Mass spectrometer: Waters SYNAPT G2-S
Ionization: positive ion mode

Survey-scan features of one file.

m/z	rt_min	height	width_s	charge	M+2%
173.8687	0.38	1.3e3	7	-	-
155.9742	0.38	1.3e3	6	-	-
637.4651	0.38	1.2e3	5	-	-
156.1133	0.38	1.2e3	23	-	-
123.0554	0.38	1.1e3	7	-	-
202.8944	0.38	1.1e3	11	-	-
228.8941	0.38	1.1e3	7	-	-
381.2972	0.38	1.1e3	4	-	-
70.9419	0.38	1.1e3	16	-	-
571.4267	0.38	1.1e3	13	-	-
105.0699	0.38	1.0e3	13	-	-
165.9910	0.38	1.0e3	7	-	-
126.9609	0.38	9.9e2	11	-	-
527.3988	0.38	9.9e2	7	-	-
171.1240	0.38	8.6e2	23	-	-
345.1415	0.40	5.2e4	7	1	-
263.1388	0.40	4.4e4	7	1	3
338.3412	0.40	2.8e4	9	1	4
453.1664	0.40	1.8e4	8	1	12
149.0234	0.40	1.3e4	7	1	-
437.1927	0.40	1.2e4	8	1	9
380.2241	0.40	1.0e4	7	1	-
339.1974	0.40	8.6e3	7	1	-
701.4078	0.40	8.3e3	13	1	20
311.1664	0.40	7.8e3	7	-	-
822.4798	0.40	6.6e3	12	1	24
341.3046	0.40	5.6e3	8	1	-
244.2632	0.40	4.8e3	7	-	-
299.2939	0.40	3.9e3	5	-	-
569.3635	0.40	3.8e3	25	1	-
430.3884	0.40	3.8e3	9	1	-
295.1940	0.40	3.5e3	8	-	-
402.3571	0.40	3.5e3	9	1	-
111.9686	0.40	3.2e3	10	-	-
313.2734	0.40	3.2e3	8	-	-
271.2628	0.40	3.0e3	5	-	-
321.3150	0.40	2.8e3	9	-	-
245.0782	0.40	2.7e3	5	-	-
272.2945	0.40	2.5e3	5	-	-
130.9582	0.40	2.4e3	8	-	-
